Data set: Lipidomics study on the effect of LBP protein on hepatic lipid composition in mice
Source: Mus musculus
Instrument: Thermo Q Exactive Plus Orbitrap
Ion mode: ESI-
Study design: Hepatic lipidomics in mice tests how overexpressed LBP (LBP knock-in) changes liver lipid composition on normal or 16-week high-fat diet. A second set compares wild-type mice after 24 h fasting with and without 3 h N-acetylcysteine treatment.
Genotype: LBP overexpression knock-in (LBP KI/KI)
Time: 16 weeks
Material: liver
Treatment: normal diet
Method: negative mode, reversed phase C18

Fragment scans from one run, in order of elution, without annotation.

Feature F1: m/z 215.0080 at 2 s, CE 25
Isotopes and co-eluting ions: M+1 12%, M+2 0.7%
215.0078 100
214.9588 1
215.1263 1
215.0571 1
215.0466 1
214.9689 1

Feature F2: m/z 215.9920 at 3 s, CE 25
215.9912 100
144.0071 2

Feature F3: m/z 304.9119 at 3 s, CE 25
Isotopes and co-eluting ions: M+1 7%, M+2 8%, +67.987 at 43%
174.9541 100
146.9592 16
304.9108 4

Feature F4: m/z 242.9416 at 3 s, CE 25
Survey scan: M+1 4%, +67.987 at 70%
174.9540 100
146.9591 28

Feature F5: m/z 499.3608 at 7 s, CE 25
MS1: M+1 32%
255.2306 100
125.0953 97
294.8846 59
261.1318 51
243.1228 47
499.3627 47
187.0956 47
174.9540 25
164.9256 15
227.1147 14

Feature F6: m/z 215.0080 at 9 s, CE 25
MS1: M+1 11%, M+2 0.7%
215.0078 100
214.9581 1
215.1266 1

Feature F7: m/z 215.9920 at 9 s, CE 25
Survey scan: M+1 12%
215.9914 100
144.0072 2

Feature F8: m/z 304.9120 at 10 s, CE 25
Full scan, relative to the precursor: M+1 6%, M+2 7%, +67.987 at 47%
174.9541 100
146.9592 17
304.9132 4

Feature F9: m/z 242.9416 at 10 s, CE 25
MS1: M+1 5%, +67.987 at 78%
174.9541 100
146.9592 27

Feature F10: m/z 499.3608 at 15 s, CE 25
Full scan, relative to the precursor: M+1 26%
255.2309 100
125.0952 86
499.3601 66
294.8853 62
261.1326 49
187.0962 47
243.1216 38
174.9536 19
304.9109 17
250.8956 12

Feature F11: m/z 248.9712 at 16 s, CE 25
180.9103 100
248.9712 91
112.9838 83
198.9205 5
152.9157 3

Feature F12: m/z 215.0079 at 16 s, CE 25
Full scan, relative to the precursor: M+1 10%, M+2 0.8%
215.0078 100
214.9587 1
215.0562 1
215.1259 1
215.0467 1

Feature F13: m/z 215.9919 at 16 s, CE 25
215.9917 100
144.0070 2

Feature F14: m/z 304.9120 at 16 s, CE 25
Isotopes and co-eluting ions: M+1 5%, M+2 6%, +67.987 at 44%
174.9542 100
146.9593 17
304.9116 4
158.9770 4

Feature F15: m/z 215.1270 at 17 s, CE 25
215.0078 100
214.9581 1
215.0465 1
215.1258 1
215.0557 1

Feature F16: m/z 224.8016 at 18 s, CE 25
224.8015 100
126.9032 7

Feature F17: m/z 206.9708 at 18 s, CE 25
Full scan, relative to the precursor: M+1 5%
162.9809 100
206.9707 47
118.9911 15

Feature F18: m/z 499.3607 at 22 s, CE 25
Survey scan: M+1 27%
125.0952 100
255.2310 98
187.0955 62
294.8858 54
261.1320 49
243.1220 45
499.3601 43
304.9117 21
174.9539 17
250.8951 13

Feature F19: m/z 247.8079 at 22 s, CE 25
247.8079 100
110.9277 3
168.0279 3
224.1525 2
85.9228 2

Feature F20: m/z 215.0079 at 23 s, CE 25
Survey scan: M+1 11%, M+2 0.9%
215.0078 100
215.0572 1
215.0468 1
214.9594 1

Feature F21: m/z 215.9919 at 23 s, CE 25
215.9913 100
144.0070 2

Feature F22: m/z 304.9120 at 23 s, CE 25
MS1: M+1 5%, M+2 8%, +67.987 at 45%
174.9541 100
146.9592 17
304.9120 3

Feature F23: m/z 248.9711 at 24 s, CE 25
180.9105 100
248.9712 97
112.9838 88
198.9209 7
220.9027 4
152.9155 4

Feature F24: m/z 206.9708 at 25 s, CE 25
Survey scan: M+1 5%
162.9809 100
206.9708 45
118.9911 16

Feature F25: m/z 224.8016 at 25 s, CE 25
224.8015 100
126.9034 6

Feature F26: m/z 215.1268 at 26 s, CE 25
215.0078 100
215.0566 1
215.0469 1
215.1255 1
214.9587 1

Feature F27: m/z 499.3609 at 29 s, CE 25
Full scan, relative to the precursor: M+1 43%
125.0953 100
255.2315 84
499.3630 43
261.1330 40
187.0954 36
243.1217 32
294.8863 26
174.9537 14
164.9251 9
304.9121 9

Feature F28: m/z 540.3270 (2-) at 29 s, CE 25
480.3047 100
228.5692 34
301.5454 29
255.2297 25
304.7856 20
87.6398 17
761.6771 17
105.5121 17

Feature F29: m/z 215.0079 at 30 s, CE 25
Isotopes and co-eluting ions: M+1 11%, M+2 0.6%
215.0076 100
214.9588 1
215.0571 1
215.0464 1
215.1264 1

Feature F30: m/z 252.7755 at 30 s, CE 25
252.7758 100
126.9032 57
209.1533 28
197.1861 23

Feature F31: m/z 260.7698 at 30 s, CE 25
187.0953 100
126.9030 91
260.7709 67
125.0953 38
214.9243 31
90.9318 21
146.9214 18

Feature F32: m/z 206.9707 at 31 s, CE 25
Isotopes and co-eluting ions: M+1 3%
162.9810 100
206.9709 43
118.9912 16

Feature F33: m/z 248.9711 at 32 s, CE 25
248.9713 100
180.9104 65
112.9838 60
198.9208 4
136.9081 3
152.9159 2
220.9037 2

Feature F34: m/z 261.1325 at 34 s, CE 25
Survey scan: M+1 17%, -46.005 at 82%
187.0955 100
261.1326 51
125.0954 45
126.9032 38
214.9242 18
146.9223 8
90.9317 7
216.9407 7
138.1591 4
83.0484 4

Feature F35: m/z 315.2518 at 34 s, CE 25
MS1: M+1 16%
315.2516 100
178.9474 5
246.8837 2
112.9833 2
287.2208 2
297.2424 1

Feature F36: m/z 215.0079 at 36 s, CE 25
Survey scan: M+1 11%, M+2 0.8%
215.0078 100
215.0561 1
215.1258 1
214.9582 1
215.0467 1

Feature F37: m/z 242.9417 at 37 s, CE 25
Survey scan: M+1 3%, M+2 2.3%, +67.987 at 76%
174.9541 100
146.9592 26

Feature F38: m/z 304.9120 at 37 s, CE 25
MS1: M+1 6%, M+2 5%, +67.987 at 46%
174.9541 100
146.9593 19
304.9121 4
158.9763 4

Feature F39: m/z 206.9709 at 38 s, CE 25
162.9809 100
206.9708 47
118.9911 14

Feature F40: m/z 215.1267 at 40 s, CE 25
215.0078 100
215.0568 1
215.1257 1
215.0465 1
214.9588 1

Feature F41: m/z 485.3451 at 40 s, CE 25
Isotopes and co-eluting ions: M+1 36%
255.2302 100
111.0795 86
247.1169 56
229.1066 49
485.3454 44
173.0802 39
174.9545 21
110.9224 19
83.0486 17
247.1426 15

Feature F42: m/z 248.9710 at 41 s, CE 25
248.9713 100
180.9104 93
112.9838 80
198.9215 6
152.9157 5

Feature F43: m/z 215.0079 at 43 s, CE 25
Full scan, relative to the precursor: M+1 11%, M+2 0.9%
215.0077 100
215.0568 1
215.0467 1
214.9691 1
214.9595 1

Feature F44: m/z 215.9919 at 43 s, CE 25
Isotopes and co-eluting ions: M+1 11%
215.9913 100
144.0071 2

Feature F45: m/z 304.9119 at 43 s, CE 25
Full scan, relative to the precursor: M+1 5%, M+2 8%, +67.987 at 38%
174.9541 100
146.9592 17
304.9113 4

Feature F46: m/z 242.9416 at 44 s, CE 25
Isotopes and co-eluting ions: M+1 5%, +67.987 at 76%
174.9541 100
146.9592 28

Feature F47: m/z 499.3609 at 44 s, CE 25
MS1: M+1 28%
125.0953 100
255.2310 85
187.0959 56
499.3624 56
261.1324 49
243.1219 48
294.8875 41
174.9539 21
164.9246 13
304.9113 12

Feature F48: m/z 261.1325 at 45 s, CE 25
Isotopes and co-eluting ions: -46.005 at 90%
187.0956 100
126.9032 59
261.1324 50
125.0955 41
214.9244 11
90.9317 6
146.9220 4
165.1618 3

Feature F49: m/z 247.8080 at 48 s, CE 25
247.8078 100
231.7370 4
100.8780 3
100.8866 2

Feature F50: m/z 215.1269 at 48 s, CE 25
215.0078 100
214.9588 1
215.1257 1
215.0571 1
215.0464 1

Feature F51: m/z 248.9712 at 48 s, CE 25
248.9713 100
112.9838 85
180.9104 79
198.9212 5
136.9079 4

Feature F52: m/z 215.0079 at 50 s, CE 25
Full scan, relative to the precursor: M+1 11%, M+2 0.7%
215.0078 100
214.9589 1
215.0571 1
215.0464 1
215.0704 1

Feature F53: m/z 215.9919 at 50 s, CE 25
215.9914 100
144.0070 2

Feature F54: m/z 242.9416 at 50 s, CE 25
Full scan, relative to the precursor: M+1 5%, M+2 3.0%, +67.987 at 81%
174.9541 100
146.9592 28

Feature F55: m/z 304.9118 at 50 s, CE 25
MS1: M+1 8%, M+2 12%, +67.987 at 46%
174.9541 100
146.9592 18
304.9123 3

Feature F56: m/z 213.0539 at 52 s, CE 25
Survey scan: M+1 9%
213.0531 100
169.1212 18
169.0855 16
197.9886 10
151.1108 9
195.1000 6
184.9491 6
78.9171 5
168.0272 3
123.8391 3

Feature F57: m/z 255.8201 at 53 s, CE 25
219.8434 100
255.8204 7

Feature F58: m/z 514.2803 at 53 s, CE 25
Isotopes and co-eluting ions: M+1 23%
514.2804 100
128.5664 1

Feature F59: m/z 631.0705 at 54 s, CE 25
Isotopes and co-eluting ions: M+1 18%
126.9031 100
124.0056 19
126.0014 15
595.0513 8
593.0543 7
497.0544 4
476.0125 4
124.0145 3
126.0104 3

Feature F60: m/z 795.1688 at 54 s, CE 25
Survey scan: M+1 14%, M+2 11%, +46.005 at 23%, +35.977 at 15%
583.1164 100
629.1218 57
545.1685 40
161.0435 38
421.0641 37
467.0731 26
383.1173 25
507.0592 21
341.1059 20
126.9028 18

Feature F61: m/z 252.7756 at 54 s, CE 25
252.7756 100
126.9031 65
226.9925 8

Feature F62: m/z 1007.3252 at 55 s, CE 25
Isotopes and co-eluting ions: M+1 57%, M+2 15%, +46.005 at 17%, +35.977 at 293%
161.0435 100
179.0543 33
101.0226 32
383.1162 30
341.1062 19
221.0648 16
143.0330 13
425.1255 12
263.0752 10
97.0276 10

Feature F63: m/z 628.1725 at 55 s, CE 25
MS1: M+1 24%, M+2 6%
124.0055 100
79.9556 4

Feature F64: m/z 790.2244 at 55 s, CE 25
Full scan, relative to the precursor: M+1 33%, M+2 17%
124.0055 100
79.9556 6
790.2241 4

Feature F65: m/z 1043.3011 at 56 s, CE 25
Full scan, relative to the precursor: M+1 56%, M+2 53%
539.1346 100
161.0436 65
383.1171 28
341.1063 22
179.0543 21
425.1279 18
101.0225 16
701.1902 8
221.0657 7
281.0854 7

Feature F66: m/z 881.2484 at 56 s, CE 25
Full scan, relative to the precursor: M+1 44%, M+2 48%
539.1351 100
161.0436 78
383.1166 39
179.0542 25
425.1279 19
341.1065 19
101.0226 17
221.0641 11
281.0860 8
263.0748 7

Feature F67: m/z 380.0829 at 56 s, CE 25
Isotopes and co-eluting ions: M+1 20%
380.0840 100
162.0470 64
161.0436 61
222.0686 39
180.0579 37
179.0543 35
101.0225 30
221.0650 23
89.0227 20
264.0782 15

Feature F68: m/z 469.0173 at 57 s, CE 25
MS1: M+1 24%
126.9031 100
126.0012 23
124.0054 14
430.9961 9
432.9944 9
127.0051 3

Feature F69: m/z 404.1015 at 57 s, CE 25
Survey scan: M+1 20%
367.9248 100
255.8978 39
197.8927 19
183.8748 7
157.8619 5
125.8714 5
141.8911 4
236.8911 4
393.9762 4
110.9207 4

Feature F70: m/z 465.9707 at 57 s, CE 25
124.0055 100
429.9944 5

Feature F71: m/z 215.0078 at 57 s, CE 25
215.0080 100
89.0226 1

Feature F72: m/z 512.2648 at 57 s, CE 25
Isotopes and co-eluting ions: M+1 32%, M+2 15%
512.2650 100
128.0627 1

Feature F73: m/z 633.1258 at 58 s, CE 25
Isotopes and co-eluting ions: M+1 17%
383.1165 100
161.0436 85
467.0766 33
179.0545 25
128.9580 24
101.0225 24
305.0251 14
221.0644 13
341.1070 13
143.0332 11

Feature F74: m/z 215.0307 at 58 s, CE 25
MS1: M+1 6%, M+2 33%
215.0298 100
89.0227 14
179.0538 9

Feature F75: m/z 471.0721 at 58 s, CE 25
128.9577 100
161.0435 44
221.0648 31
305.0254 24
128.0331 19
179.0543 18
101.0226 17
143.0333 9
89.0227 7
113.0225 7

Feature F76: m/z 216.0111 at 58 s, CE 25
216.0108 100
173.0913 4
144.0070 3
180.0576 1
89.0226 1
131.0809 1
90.0259 1
102.0262 1

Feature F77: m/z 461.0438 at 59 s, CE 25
118.9288 100
377.0834 25
161.0435 21
118.0492 19
294.9968 18
119.0332 14
179.0531 10
221.0649 9
343.8104 6
92.0272 6

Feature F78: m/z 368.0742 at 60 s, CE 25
124.0056 100
308.0865 22
278.0748 14
113.0229 10
248.0648 10
187.0401 7
188.0440 6
205.0508 6
247.0609 6
114.0259 5

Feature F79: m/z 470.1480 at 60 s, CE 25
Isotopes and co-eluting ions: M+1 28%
128.0334 100
161.0436 10
126.9032 10
179.0536 7
126.0012 6
221.0649 6
101.0226 4
124.0056 4

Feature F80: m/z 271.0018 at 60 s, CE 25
124.0055 100
89.0227 14
271.0025 8
91.0267 4

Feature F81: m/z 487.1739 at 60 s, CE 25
145.0599 100
161.0439 20
101.0228 12
221.0647 10
179.0547 10
89.0226 6
127.0497 6
267.0713 5
113.0225 4
119.0332 4

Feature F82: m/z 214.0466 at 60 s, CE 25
214.0465 100
140.0099 41
152.9937 16
78.9573 8
197.1170 6
153.1269 4
146.0634 3
146.0440 2
171.0044 1

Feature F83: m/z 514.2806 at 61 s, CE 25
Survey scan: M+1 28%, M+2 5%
514.2806 100
128.5668 1

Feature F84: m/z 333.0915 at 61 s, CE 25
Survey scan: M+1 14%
89.0227 100
243.0605 31
200.0550 5
112.9839 4

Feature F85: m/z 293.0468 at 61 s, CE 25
112.9837 100
236.1035 14
124.0056 9
157.0100 8
89.0225 7
221.1528 7

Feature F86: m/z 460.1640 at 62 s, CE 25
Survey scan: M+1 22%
118.0491 100
161.0436 30
179.0542 18
101.0226 17
221.0652 17
89.0227 11
124.0056 9
113.0234 6
119.0334 4
143.0327 4

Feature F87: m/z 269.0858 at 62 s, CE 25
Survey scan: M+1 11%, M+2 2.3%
89.0227 100

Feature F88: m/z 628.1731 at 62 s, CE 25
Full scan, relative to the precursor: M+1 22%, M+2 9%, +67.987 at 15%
124.0055 100
79.9556 4

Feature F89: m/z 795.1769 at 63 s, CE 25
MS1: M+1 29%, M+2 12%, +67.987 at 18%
545.1688 100
161.0435 71
383.1167 38
341.1068 23
467.0765 19
101.0229 19
179.0543 18
629.1319 18
221.0651 10
425.1264 8

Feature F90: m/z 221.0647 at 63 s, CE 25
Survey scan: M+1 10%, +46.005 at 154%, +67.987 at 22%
221.0646 100
101.0226 93
85.0277 28
113.0226 25
131.0331 17
87.0070 10
99.0071 10
83.0121 9
89.0227 6
161.0432 6

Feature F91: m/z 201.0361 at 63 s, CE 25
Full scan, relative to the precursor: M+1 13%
89.0226 100
201.0363 10

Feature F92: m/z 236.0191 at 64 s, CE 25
124.0055 100
236.0190 5
89.0227 3

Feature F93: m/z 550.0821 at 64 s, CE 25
161.0437 100
124.0055 70
101.0228 48
162.0472 40
179.0533 34
384.1175 33
227.0591 20
143.0329 18
180.0572 18
383.1171 18

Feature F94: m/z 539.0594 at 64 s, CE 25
161.0436 100
383.1165 55
112.9838 42
179.0543 34
101.0226 33
221.0647 22
425.1295 18
341.1061 15
89.0228 13
143.0336 11

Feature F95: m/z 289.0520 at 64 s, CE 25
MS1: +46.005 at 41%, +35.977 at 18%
221.0647 100
243.0615 31
101.0227 16
124.0056 13
200.0551 8
113.0225 7
131.0334 6
111.0185 5
289.0506 4
126.0013 4

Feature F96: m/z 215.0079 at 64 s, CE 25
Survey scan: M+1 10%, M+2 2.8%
215.0078 100
89.0225 1

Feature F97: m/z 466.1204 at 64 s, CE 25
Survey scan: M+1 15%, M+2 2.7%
124.0055 100
79.9556 3

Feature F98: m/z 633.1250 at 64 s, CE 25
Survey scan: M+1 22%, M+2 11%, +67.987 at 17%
383.1167 100
161.0435 89
467.0760 32
128.9576 25
179.0547 24
101.0227 20
221.0650 14
305.0253 13
341.1067 13
97.0280 10

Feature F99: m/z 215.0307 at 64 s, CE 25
215.0078 100
215.0567 1
215.1253 1
214.9594 1
215.0470 1
214.9690 1

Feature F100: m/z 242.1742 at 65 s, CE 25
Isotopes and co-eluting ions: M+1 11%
242.1741 100
225.1477 15
168.0409 5
181.1579 5
152.9936 2
78.9571 2
89.0224 1
224.1635 1
130.0493 1
168.0258 1
